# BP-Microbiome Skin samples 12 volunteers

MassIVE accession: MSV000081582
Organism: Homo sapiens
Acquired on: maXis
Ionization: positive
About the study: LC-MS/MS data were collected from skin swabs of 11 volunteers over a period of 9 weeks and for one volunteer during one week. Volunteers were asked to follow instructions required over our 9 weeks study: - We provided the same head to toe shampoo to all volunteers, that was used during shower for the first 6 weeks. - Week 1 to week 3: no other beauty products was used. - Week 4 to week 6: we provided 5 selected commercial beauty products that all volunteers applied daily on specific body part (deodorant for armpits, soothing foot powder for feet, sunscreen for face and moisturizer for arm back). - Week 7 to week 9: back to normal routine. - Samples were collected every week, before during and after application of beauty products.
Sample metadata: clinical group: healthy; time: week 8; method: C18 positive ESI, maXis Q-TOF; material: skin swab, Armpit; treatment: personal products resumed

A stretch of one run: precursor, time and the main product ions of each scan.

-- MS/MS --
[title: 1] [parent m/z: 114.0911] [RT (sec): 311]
* 97.065[22]
* 114.091[100]

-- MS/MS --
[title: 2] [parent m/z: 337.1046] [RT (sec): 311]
* 112.127[26]
* 138.050[45]
* 145.103[45]
* 151.092[48]
* 152.066[46]
* 153.127[40]
* 169.056[38]
* 219.100[39]
* 226.979[12]
* 275.009[30]
* 300.265[35]
* 319.268[41]
* 335.220[27]
* 337.109[100]

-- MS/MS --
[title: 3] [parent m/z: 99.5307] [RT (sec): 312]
* 88.024[100]
* 97.004[74]
* 97.026[79]

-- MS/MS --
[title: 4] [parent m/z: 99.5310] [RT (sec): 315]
* 88.025[100]
* 90.526[48]
* 99.531[55]

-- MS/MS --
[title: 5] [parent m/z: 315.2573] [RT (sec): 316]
* 105.066[47]
* 131.120[39]
* 149.057[100]
* 149.129[50]
* 173.128[18]
* 243.207[40]
* 270.923[38]
* 277.063[54]
* 279.231[44]
* 281.188[49]
* 296.218[37]
* 297.259[26]
* 299.195[48]
* 299.257[43]

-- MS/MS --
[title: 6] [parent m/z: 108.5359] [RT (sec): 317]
* 89.506[59]
* 89.521[52]
* 98.513[100]
* 98.709[19]
* 98.921[12]
* 99.527[45]
* 100.852[5]

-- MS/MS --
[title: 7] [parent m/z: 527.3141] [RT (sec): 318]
* 97.059[40]
* 121.101[38]
* 125.095[44]
* 140.064[41]
* 171.119[40]
* 179.047[39]
* 207.133[44]
* 216.149[47]
* 260.015[40]
* 303.187[40]
* 314.245[38]
* 498.996[42]
* 525.277[39]
* 527.318[100]

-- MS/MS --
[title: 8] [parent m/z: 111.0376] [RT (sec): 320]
* 78.005[33]
* 87.003[36]
* 88.020[22]
* 96.014[38]
* 97.027[100]
* 99.934[6]
* 100.011[32]
* 100.033[14]
* 102.037[28]
* 106.030[8]
* 108.946[8]
* 111.037[12]

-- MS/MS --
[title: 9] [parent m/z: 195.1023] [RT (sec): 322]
* 95.048[83]
* 133.085[23]
* 152.987[32]
* 167.072[100]
* 167.112[39]
* 169.071[20]
* 195.099[68]

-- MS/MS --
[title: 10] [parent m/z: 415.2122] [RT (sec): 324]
* 105.074[57]
* 109.089[48]
* 119.085[100]
* 125.030[57]
* 130.059[54]
* 133.064[60]
* 165.124[41]
* 193.085[46]
* 235.088[54]
* 277.215[52]
* 278.889[51]
* 319.826[41]
* 377.185[43]
* 399.226[43]

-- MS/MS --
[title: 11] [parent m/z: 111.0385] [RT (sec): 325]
* 79.018[100]
* 87.003[100]
* 96.007[95]
* 97.026[100]

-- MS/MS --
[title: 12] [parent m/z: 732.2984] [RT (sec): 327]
* 177.055[100]
* 181.131[62]
* 233.081[44]
* 254.147[40]
* 292.885[44]
* 353.060[41]
* 371.156[44]
* 389.982[47]
* 395.205[43]
* 425.072[47]
* 618.361[50]
* 669.919[41]
* 677.944[51]
* 704.852[50]

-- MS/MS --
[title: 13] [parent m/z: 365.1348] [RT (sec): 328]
* 133.092[59]
* 155.079[45]
* 159.045[36]
* 208.127[35]
* 219.176[44]
* 280.888[44]
* 288.259[68]
* 311.316[43]
* 334.172[53]
* 341.252[58]
* 348.265[38]
* 350.275[37]
* 363.270[36]
* 365.133[100]

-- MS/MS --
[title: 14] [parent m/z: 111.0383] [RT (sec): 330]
* 79.016[100]
* 88.024[44]
* 97.028[48]
* 99.008[38]
* 111.037[48]

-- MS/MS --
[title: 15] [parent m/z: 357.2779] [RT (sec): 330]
* 133.099[24]
* 135.113[30]
* 147.121[27]
* 163.073[46]
* 175.163[37]
* 207.138[31]
* 227.101[30]
* 238.944[30]
* 257.186[30]
* 257.221[43]
* 292.218[24]
* 297.259[25]
* 341.197[25]
* 357.281[100]

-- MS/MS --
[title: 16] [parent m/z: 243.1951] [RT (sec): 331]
* 97.098[70]
* 109.104[62]
* 150.133[100]
* 161.128[73]
* 174.010[83]
* 198.992[91]
* 207.173[58]
* 224.178[70]
* 227.203[65]

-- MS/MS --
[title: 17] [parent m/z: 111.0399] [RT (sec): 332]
* 88.024[16]
* 96.011[63]
* 97.030[100]
* 99.014[75]
* 102.033[26]
* 108.022[89]
* 111.039[82]

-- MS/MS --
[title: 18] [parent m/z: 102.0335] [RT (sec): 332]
* 88.026[62]
* 90.528[100]
* 99.535[52]
* 100.029[29]

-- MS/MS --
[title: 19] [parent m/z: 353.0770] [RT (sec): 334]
* 80.947[45]
* 131.049[43]
* 133.099[48]
* 223.164[45]
* 245.033[33]
* 247.170[53]
* 253.048[63]
* 289.063[34]
* 313.202[35]
* 331.214[37]
* 331.308[39]
* 332.670[52]
* 351.206[38]
* 353.081[100]

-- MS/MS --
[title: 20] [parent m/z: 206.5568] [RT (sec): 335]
* 105.033[100]
* 106.034[34]
* 115.076[47]
* 160.989[27]
* 170.120[54]
* 195.058[52]
* 196.122[52]
* 197.012[48]
* 204.058[50]

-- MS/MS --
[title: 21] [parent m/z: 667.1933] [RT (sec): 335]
* 173.138[29]
* 219.965[24]
* 286.147[25]
* 287.119[28]
* 337.184[25]
* 345.052[24]
* 353.078[100]
* 353.131[24]
* 354.079[35]
* 399.064[26]
* 457.919[31]
* 547.275[29]
* 572.124[26]
* 613.358[31]

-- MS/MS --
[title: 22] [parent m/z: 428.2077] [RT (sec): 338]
* 101.062[52]
* 114.092[100]
* 115.093[43]
* 144.111[50]
* 149.059[43]
* 195.107[30]
* 311.131[43]
* 316.059[42]
* 376.140[40]
* 384.221[54]
* 390.175[68]
* 391.149[43]
* 395.359[45]
* 408.089[32]

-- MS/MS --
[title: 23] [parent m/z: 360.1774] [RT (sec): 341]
* 92.055[30]
* 105.031[23]
* 127.115[23]
* 145.098[22]
* 163.074[100]
* 164.079[29]
* 225.997[30]
* 247.986[22]
* 306.247[18]
* 316.239[19]
* 323.245[23]
* 340.973[20]
* 341.138[19]
* 358.226[25]

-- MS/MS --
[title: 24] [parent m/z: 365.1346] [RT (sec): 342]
* 115.108[22]
* 153.088[25]
* 177.124[30]
* 205.052[23]
* 232.865[23]
* 237.107[25]
* 255.218[40]
* 273.222[31]
* 301.238[24]
* 302.744[22]
* 347.272[23]
* 348.273[29]
* 353.168[33]
* 365.132[100]

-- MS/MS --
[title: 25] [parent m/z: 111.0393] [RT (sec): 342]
* 74.973[88]
* 82.997[91]
* 94.067[37]
* 99.012[93]
* 102.035[100]

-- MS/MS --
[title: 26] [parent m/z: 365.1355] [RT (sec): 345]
* 112.083[35]
* 118.083[32]
* 125.066[34]
* 168.147[31]
* 209.120[30]
* 215.145[39]
* 223.129[32]
* 255.203[31]
* 277.000[39]
* 293.170[55]
* 320.250[42]
* 327.192[46]
* 353.168[43]
* 365.132[100]

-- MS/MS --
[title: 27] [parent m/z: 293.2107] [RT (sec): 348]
* 83.086[35]
* 131.084[46]
* 137.131[40]
* 152.113[28]
* 171.138[27]
* 173.156[39]
* 187.108[42]
* 214.918[45]
* 221.123[44]
* 223.137[28]
* 224.151[30]
* 226.952[6]
* 241.110[33]
* 293.212[100]

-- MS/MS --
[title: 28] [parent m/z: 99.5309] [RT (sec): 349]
* 79.017[51]
* 87.005[72]
* 88.022[100]
* 97.028[56]
* 97.100[22]

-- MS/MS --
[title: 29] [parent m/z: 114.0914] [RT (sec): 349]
* 114.059[12]
* 114.091[100]

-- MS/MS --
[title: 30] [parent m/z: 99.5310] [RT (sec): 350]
* 81.517[38]
* 88.023[56]
* 90.528[45]
* 91.746[16]
* 97.006[34]
* 97.030[52]
* 99.532[100]

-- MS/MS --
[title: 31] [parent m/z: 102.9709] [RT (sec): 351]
* 79.016[61]
* 88.021[100]
* 97.032[86]

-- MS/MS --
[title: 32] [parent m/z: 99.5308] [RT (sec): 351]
* 81.519[73]
* 88.459[19]
* 90.523[94]
* 91.172[8]
* 97.033[100]
* 97.526[74]
* 99.529[77]

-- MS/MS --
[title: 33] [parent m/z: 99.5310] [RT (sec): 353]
* 88.022[50]
* 90.523[46]
* 97.010[51]
* 97.027[57]
* 99.528[100]

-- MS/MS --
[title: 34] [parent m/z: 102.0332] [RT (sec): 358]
* 87.992[30]
* 88.024[100]
* 97.051[31]

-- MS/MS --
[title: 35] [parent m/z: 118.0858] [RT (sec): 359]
* 76.544[15]
* 82.260[3]
* 118.088[100]

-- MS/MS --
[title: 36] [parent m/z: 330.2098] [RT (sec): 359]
* 115.038[55]
* 127.111[35]
* 132.986[36]
* 149.061[100]
* 173.057[27]
* 177.124[36]
* 235.131[30]
* 251.252[53]
* 279.231[36]
* 289.154[43]
* 292.299[29]
* 293.197[31]
* 296.173[36]
* 312.204[33]

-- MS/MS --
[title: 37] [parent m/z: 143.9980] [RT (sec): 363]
* 110.939[45]
* 120.996[42]
* 121.973[100]

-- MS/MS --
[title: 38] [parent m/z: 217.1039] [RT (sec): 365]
* 106.091[18]
* 121.061[41]
* 147.041[32]
* 157.849[17]
* 159.050[36]
* 162.091[39]
* 175.108[10]
* 176.981[30]
* 183.097[7]
* 204.051[34]
* 204.120[31]
* 211.027[26]
* 211.982[22]
* 217.104[100]

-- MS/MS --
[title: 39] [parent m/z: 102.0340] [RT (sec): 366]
* 88.023[100]
* 97.008[83]
* 97.030[82]

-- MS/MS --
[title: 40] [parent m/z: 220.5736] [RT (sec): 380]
* 93.905[9]
* 95.087[39]
* 105.036[38]
* 141.041[4]
* 163.077[51]
* 177.007[39]
* 179.007[42]
* 179.114[37]
* 197.042[46]
* 200.056[24]
* 201.179[29]
* 209.066[100]
* 215.024[66]
* 219.073[59]

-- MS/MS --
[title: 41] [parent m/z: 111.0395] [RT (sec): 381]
* 97.028[100]
* 106.013[65]
* 108.118[44]

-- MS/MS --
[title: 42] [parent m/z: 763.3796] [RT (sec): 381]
* 187.135[18]
* 321.140[33]
* 350.197[20]
* 365.134[38]
* 397.180[20]
* 399.260[18]
* 421.236[100]
* 424.237[21]
* 424.901[25]
* 470.287[16]
* 629.175[16]
* 679.374[17]
* 702.827[16]
* 746.294[29]

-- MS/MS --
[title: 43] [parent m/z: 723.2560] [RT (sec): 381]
* 163.080[38]
* 211.137[39]
* 239.065[48]
* 269.704[45]
* 311.190[37]
* 341.172[42]
* 352.261[39]
* 365.140[48]
* 371.187[49]
* 381.114[100]
* 382.124[45]
* 383.108[63]
* 399.120[49]
* 431.185[39]

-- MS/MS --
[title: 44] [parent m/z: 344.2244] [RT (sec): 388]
* 105.034[51]
* 105.068[25]
* 120.068[31]
* 155.146[21]
* 163.074[100]
* 164.076[25]
* 173.130[24]
* 181.106[25]
* 237.153[19]
* 285.246[34]
* 304.219[22]
* 312.236[34]
* 325.124[20]
* 328.192[34]

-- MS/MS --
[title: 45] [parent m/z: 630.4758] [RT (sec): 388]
* 89.060[51]
* 105.070[48]
* 283.155[47]
* 289.790[72]
* 297.067[67]
* 303.239[50]
* 311.197[55]
* 317.095[54]
* 367.130[56]
* 397.239[51]
* 439.322[48]
* 513.975[51]
* 529.069[61]
* 630.482[100]

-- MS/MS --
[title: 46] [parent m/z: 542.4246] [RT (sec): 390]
* 89.057[33]
* 95.051[43]
* 140.066[42]
* 143.110[34]
* 173.065[40]
* 177.113[35]
* 202.943[53]
* 217.147[41]
* 294.216[40]
* 299.181[50]
* 395.482[35]
* 508.388[34]
* 525.409[43]
* 542.427[100]

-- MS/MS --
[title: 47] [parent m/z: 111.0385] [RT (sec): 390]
* 87.003[83]
* 88.024[100]
* 97.029[92]
* 100.011[68]
* 101.094[21]
* 109.037[68]

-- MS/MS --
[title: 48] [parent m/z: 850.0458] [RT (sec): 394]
* 155.000[33]
* 173.130[36]
* 225.932[32]
* 247.176[37]
* 321.161[39]
* 346.968[32]
* 389.209[38]
* 459.132[38]
* 684.398[48]
* 696.003[35]
* 807.992[100]
* 808.993[44]
* 813.536[38]
* 850.049[51]

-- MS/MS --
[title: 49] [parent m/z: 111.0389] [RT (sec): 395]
* 96.014[87]
* 97.028[100]

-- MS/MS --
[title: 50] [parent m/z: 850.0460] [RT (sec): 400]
* 143.108[57]
* 237.812[45]
* 248.214[69]
* 292.925[44]
* 317.197[45]
* 395.130[43]
* 666.014[44]
* 676.004[40]
* 676.428[42]
* 807.997[100]
* 808.125[41]
* 809.010[43]
* 846.489[55]
* 850.052[68]

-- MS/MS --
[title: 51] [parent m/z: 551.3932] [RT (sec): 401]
* 89.060[54]
* 133.086[88]
* 220.937[100]
* 282.897[57]
* 306.985[59]
* 358.275[70]
* 414.859[59]
* 445.032[55]
* 487.215[57]
* 520.875[73]
* 533.054[59]
* 537.995[56]
* 549.365[59]
* 551.401[56]

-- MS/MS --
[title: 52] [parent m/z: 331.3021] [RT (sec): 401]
* 107.084[49]
* 149.059[100]
* 150.060[45]
* 163.111[58]
* 187.043[52]
* 241.153[46]
* 241.218[55]
* 271.244[44]
* 288.019[47]
* 305.170[45]
* 315.118[58]
* 315.144[52]
* 329.209[85]
* 331.298[44]

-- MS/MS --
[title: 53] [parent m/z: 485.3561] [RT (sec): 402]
* 89.061[59]
* 117.092[47]
* 133.082[91]
* 177.116[50]
* 199.129[47]
* 217.197[53]
* 265.166[95]
* 281.205[52]
* 338.756[54]
* 340.214[47]
* 372.160[54]
* 393.249[50]
* 477.333[100]
* 485.352[54]

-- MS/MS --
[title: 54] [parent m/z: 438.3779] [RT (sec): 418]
* 102.070[34]
* 107.070[32]
* 110.080[38]
* 127.151[28]
* 133.083[47]
* 177.111[35]
* 239.145[51]
* 240.155[27]
* 259.201[39]
* 420.804[35]
* 421.354[100]
* 421.389[44]
* 421.429[32]
* 422.355[27]

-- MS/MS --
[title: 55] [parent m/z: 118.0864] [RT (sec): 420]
* 116.537[25]
* 118.085[100]

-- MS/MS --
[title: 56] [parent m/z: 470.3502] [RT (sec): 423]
* 89.059[42]
* 102.064[39]
* 133.086[47]
* 136.111[37]
* 166.089[40]
* 178.117[51]
* 221.140[69]
* 278.223[48]
* 362.213[82]
* 371.227[35]
* 461.832[100]
* 462.331[51]
* 462.851[75]
* 464.307[76]

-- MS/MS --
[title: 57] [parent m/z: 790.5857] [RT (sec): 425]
* 89.059[10]
* 110.907[13]
* 127.144[10]
* 130.154[13]
* 133.085[26]
* 134.087[10]
* 177.111[24]
* 239.166[10]
* 309.198[11]
* 373.227[10]
* 597.327[11]
* 645.268[10]
* 774.555[14]
* 790.589[100]

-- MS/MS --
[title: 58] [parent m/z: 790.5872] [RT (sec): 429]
* 99.117[13]
* 117.087[13]
* 159.111[16]
* 175.099[17]
* 177.110[16]
* 183.213[16]
* 221.137[16]
* 228.238[14]
* 263.124[16]
* 265.159[13]
* 291.162[16]
* 347.224[14]
* 724.451[12]
* 790.591[100]

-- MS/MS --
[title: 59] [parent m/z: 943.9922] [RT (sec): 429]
* 140.073[29]
* 154.096[35]
* 191.061[28]
* 285.176[31]
* 331.225[28]
* 395.276[34]
* 457.311[25]
* 533.353[34]
* 559.246[25]
* 636.426[25]
* 689.359[31]
* 853.462[26]
* 924.787[26]
* 943.997[100]

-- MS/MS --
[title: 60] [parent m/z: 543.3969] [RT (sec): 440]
* 89.064[48]
* 133.087[90]
* 177.116[71]
* 243.147[49]
* 254.141[45]
* 301.158[50]
* 317.701[66]
* 328.740[47]
* 349.770[100]
* 365.145[52]
* 427.071[49]
* 436.767[78]
* 437.274[46]
* 534.917[58]

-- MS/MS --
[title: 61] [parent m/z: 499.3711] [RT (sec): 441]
* 89.058[46]
* 133.088[45]
* 188.105[36]
* 210.114[36]
* 243.147[62]
* 311.179[34]
* 384.231[48]
* 392.752[64]
* 490.854[100]
* 491.354[44]
* 491.861[55]
* 493.338[47]
* 497.370[45]
* 499.369[42]

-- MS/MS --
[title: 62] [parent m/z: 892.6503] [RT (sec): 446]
* 127.075[38]
* 299.188[62]
* 301.210[40]
* 328.856[42]
* 339.111[44]
* 353.277[44]
* 402.247[43]
* 486.246[37]
* 503.314[42]
* 571.402[36]
* 574.410[36]
* 614.467[36]
* 615.470[42]
* 892.651[100]

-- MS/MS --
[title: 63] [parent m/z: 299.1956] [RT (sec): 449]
* 114.136[14]
* 129.104[13]
* 139.136[26]
* 141.133[17]
* 181.157[13]
* 207.021[15]
* 216.149[14]
* 219.211[17]
* 239.252[16]
* 265.221[13]
* 282.283[14]
* 283.259[15]
* 284.250[13]
* 299.196[100]

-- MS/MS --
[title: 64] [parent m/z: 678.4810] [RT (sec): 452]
* 100.990[16]
* 188.028[17]
* 208.112[16]
* 229.137[17]
* 237.227[20]
* 250.087[18]
* 252.887[17]
* 291.159[16]
* 362.218[19]
* 366.136[28]
* 421.269[18]
* 661.451[16]
* 674.511[20]
* 678.482[100]

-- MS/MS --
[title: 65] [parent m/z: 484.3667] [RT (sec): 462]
* 100.051[53]
* 133.083[82]
* 177.113[50]
* 232.123[53]
* 317.711[55]
* 362.229[60]
* 367.278[52]
* 370.724[91]
* 371.244[100]
* 425.290[52]
* 475.858[53]
* 476.359[81]
* 476.872[49]
* 478.322[75]

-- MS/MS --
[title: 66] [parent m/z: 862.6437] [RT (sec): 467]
* 133.086[39]
* 134.082[41]
* 176.809[36]
* 177.087[40]
* 177.113[36]
* 263.143[35]
* 284.146[40]
* 313.157[45]
* 313.206[35]
* 355.132[45]
* 416.201[39]
* 792.508[46]
* 851.935[37]
* 862.636[100]

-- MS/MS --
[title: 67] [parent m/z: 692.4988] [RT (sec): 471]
* 97.099[10]
* 139.112[12]
* 191.107[11]
* 239.089[10]
* 285.189[10]
* 313.216[10]
* 353.965[11]
* 375.288[10]
* 449.299[10]
* 673.134[11]
* 675.514[10]
* 688.553[12]
* 689.553[11]
* 692.496[100]

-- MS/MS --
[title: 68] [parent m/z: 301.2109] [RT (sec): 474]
* 93.069[9]
* 107.068[7]
* 109.097[9]
* 140.066[8]
* 145.103[7]
* 191.110[8]
* 240.255[5]
* 256.838[5]
* 258.252[7]
* 281.282[6]
* 284.237[5]
* 284.854[6]
* 285.223[6]
* 301.212[100]

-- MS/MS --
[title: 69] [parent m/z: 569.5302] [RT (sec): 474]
* 117.038[7]
* 190.169[7]
* 201.188[7]
* 226.946[7]
* 297.235[8]
* 314.216[9]
* 314.290[9]
* 468.353[7]
* 540.497[7]
* 541.052[8]
* 545.477[7]
* 552.926[8]
* 567.365[9]
* 569.534[100]

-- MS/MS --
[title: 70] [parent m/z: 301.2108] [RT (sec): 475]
* 107.963[34]
* 119.081[26]
* 126.138[27]
* 173.157[36]
* 184.893[29]
* 191.146[31]
* 203.039[41]
* 241.131[28]
* 258.249[27]
* 261.894[28]
* 283.165[30]
* 284.914[25]
* 292.793[37]
* 301.212[100]

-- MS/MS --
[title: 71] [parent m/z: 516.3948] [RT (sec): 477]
* 89.061[6]
* 177.092[5]
* 207.141[7]
* 311.239[5]
* 371.244[7]
* 380.253[6]
* 384.350[5]
* 388.245[6]
* 438.310[7]
* 467.274[5]
* 477.892[7]
* 513.340[7]
* 513.446[5]
* 516.395[100]

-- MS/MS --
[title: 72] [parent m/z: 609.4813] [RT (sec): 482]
* 99.113[8]
* 139.039[8]
* 185.889[8]
* 199.025[8]
* 201.109[17]
* 265.156[9]
* 283.260[12]
* 317.254[8]
* 327.227[100]
* 328.229[44]
* 328.266[12]
* 352.138[8]
* 454.306[11]
* 595.542[19]

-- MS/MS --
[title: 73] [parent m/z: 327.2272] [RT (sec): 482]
* 107.099[12]
* 144.106[9]
* 167.149[15]
* 178.165[12]
* 213.187[11]
* 235.241[10]
* 257.062[17]
* 265.250[16]
* 283.172[14]
* 285.290[19]
* 308.908[11]
* 309.222[13]
* 310.240[14]
* 327.229[100]

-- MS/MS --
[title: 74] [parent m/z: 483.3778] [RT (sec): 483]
* 133.085[11]
* 141.089[12]
* 141.814[11]
* 200.974[12]
* 279.238[13]
* 298.171[13]
* 362.225[16]
* 394.668[11]
* 423.292[12]
* 463.402[18]
* 464.236[11]
* 481.361[16]
* 481.384[16]
* 483.381[100]

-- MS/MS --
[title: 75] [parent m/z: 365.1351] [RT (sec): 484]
* 97.061[36]
* 133.096[34]
* 140.073[27]
* 149.027[52]
* 209.077[35]
* 221.226[38]
* 225.878[29]
* 243.114[41]
* 311.169[38]
* 357.230[38]
* 363.149[28]
* 363.285[28]
* 363.316[30]
* 365.138[100]

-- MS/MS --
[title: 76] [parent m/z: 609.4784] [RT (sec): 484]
* 80.952[24]
* 225.039[24]
* 241.144[35]
* 291.251[26]
* 299.298[28]
* 315.229[25]
* 327.227[100]
* 339.210[24]
* 341.245[26]
* 345.245[35]
* 355.196[24]
* 357.194[28]
* 377.212[47]
* 421.335[23]

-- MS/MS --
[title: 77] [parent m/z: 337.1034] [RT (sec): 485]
* 80.945[37]
* 117.072[52]
* 151.095[46]
* 155.146[56]
* 155.979[52]
* 157.121[47]
* 195.171[32]
* 223.173[46]
* 278.143[43]
* 300.810[36]
* 319.290[37]
* 335.151[33]
* 335.213[34]
* 337.105[100]

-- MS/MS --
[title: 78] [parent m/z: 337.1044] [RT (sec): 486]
* 99.042[22]
* 117.094[16]
* 140.070[7]
* 151.109[15]
* 219.762[19]
* 241.008[2]
* 268.977[21]
* 276.273[11]
* 293.259[19]
* 309.201[8]
* 319.279[18]
* 331.949[12]
* 335.340[12]
* 337.100[100]

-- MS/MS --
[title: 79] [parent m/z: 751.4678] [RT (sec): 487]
* 156.996[31]
* 161.878[24]
* 170.045[22]
* 215.120[38]
* 224.101[19]
* 268.133[20]
* 301.117[20]
* 331.960[20]
* 450.205[23]
* 501.896[24]
* 573.371[25]
* 709.370[21]
* 711.960[26]
* 751.459[100]

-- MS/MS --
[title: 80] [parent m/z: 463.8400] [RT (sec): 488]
* 81.031[29]
* 101.095[30]
* 115.111[100]
* 116.116[48]
* 117.091[29]
* 173.156[51]
* 185.139[29]
* 244.169[29]
* 273.209[31]
* 289.239[28]
* 357.790[29]
* 449.392[31]
* 461.252[29]
* 461.363[29]

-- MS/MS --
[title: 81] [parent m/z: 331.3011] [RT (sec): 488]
* 87.029[35]
* 95.014[37]
* 99.061[40]
* 117.079[30]
* 125.033[48]
* 149.057[100]
* 180.925[33]
* 221.200[37]
* 247.054[41]
* 249.174[50]
* 270.985[43]
* 281.248[39]
* 313.287[71]
* 331.299[90]

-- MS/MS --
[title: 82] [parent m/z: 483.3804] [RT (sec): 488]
* 174.121[39]
* 184.887[42]
* 195.141[40]
* 198.151[41]
* 262.042[32]
* 293.283[35]
* 318.935[31]
* 350.253[33]
* 365.133[32]
* 436.375[36]
* 465.385[35]
* 481.370[52]
* 481.384[49]
* 483.376[100]

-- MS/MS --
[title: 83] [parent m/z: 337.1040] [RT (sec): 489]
* 117.962[48]
* 135.002[37]
* 168.067[24]
* 184.890[24]
* 200.959[39]
* 242.844[21]
* 303.869[35]
* 310.163[38]
* 319.279[35]
* 321.220[34]
* 335.183[30]
* 335.227[30]
* 335.293[20]
* 337.101[100]

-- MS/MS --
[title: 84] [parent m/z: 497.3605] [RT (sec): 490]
* 177.113[33]
* 184.866[28]
* 281.138[30]
* 308.188[28]
* 376.147[29]
* 381.275[47]
* 382.341[32]
* 421.318[33]
* 424.147[27]
* 440.306[29]
* 462.730[31]
* 495.341[55]
* 495.416[35]
* 497.358[100]

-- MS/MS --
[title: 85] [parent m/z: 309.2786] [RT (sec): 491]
* 83.086[96]
* 89.061[49]
* 111.116[91]
* 121.103[100]
* 129.093[56]
* 139.114[67]
* 139.154[56]
* 140.155[54]
* 147.123[51]
* 151.144[57]
* 188.088[52]
* 273.257[66]
* 291.269[69]
* 309.275[65]

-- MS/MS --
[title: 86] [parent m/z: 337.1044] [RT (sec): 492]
* 80.945[14]
* 110.067[19]
* 115.967[10]
* 135.085[17]
* 163.147[11]
* 218.876[15]
* 249.048[11]
* 254.245[14]
* 259.230[17]
* 261.260[17]
* 319.286[12]
* 320.278[13]
* 335.194[13]
* 337.103[100]

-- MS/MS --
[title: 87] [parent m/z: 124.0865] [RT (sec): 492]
* 114.399[31]
* 124.088[100]

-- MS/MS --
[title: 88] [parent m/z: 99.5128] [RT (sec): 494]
* 99.044[99]
* 99.511[100]

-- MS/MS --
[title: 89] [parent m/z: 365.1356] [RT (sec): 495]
* 97.108[21]
* 133.101[17]
* 149.025[19]
* 151.097[21]
* 158.968[25]
* 189.005[17]
* 227.178[26]
* 255.210[21]
* 309.180[21]
* 330.314[17]
* 347.278[19]
* 349.312[26]
* 363.282[25]
* 365.136[100]

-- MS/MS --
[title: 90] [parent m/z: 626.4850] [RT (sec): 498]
* 85.098[30]
* 89.058[25]
* 156.046[26]
* 177.119[26]
* 190.904[27]
* 200.095[24]
* 223.123[23]
* 252.884[26]
* 282.280[23]
* 386.825[23]
* 443.323[29]
* 533.900[26]
* 581.456[31]
* 626.483[100]

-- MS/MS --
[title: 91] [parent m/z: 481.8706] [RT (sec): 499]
* 80.951[25]
* 115.112[100]
* 117.092[57]
* 137.103[29]
* 173.153[85]
* 174.181[27]
* 175.135[45]
* 185.134[44]
* 233.178[27]
* 239.160[28]
* 241.193[30]
* 269.721[27]
* 463.393[31]
* 464.412[27]
